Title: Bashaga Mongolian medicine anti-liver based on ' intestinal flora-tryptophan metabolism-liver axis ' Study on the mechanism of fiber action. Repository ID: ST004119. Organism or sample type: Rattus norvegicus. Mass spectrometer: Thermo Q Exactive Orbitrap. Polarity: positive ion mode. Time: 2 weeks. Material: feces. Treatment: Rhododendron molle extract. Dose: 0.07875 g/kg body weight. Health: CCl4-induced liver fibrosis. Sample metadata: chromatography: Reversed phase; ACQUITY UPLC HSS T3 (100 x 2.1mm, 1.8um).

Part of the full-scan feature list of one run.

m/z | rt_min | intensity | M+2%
413.121 | 3.86 | 9.3e5 | -
472.244 | 3.86 | 7.6e5 | -
251.128 | 3.86 | 6.6e5 | -
329.232 | 3.86 | 5.7e5 | -
677.304 | 3.86 | 4.8e5 | -
109.102 | 3.86 | 4.7e5 | -
655.322 | 3.86 | 4.5e5 | -
125.096 | 3.86 | 4.2e5 | -
273.221 | 3.86 | 4.0e5 | -
155.070 | 3.86 | 3.7e5 | -
111.522 | 3.86 | 3.6e5 | -
581.366 | 3.86 | 3.2e5 | -
227.091 | 3.86 | 2.8e5 | -
311.185 | 3.86 | 2.3e5 | -
369.225 | 3.90 | 2.2e6 | -
299.091 | 3.90 | 1.8e6 | -
905.394 | 3.90 | 1.7e6 | -
311.222 | 3.90 | 1.5e6 | -
451.160 | 3.90 | 1.4e6 | -
237.185 | 3.90 | 1.4e6 | -
461.300 | 3.90 | 1.3e6 | -
473.142 | 3.90 | 1.3e6 | -
883.411 | 3.90 | 1.1e6 | -
284.058 | 3.90 | 9.1e5 | -
347.243 | 3.90 | 8.7e5 | -
476.300 | 3.90 | 8.5e5 | -
265.180 | 3.90 | 7.0e5 | -
319.227 | 3.90 | 6.9e5 | -
315.232 | 3.90 | 6.3e5 | -
161.060 | 3.90 | 5.2e5 | -
345.134 | 3.90 | 4.8e5 | -
217.122 | 3.90 | 3.3e5 | -
297.221 | 3.90 | 3.1e5 | -
341.195 | 3.90 | 3.0e5 | -
293.175 | 3.90 | 2.6e5 | -
321.181 | 3.93 | 2.4e6 | -
421.149 | 3.93 | 2.4e6 | -
443.131 | 3.93 | 2.2e6 | -
421.307 | 3.93 | 1.8e6 | -
653.306 | 3.93 | 1.5e6 | -
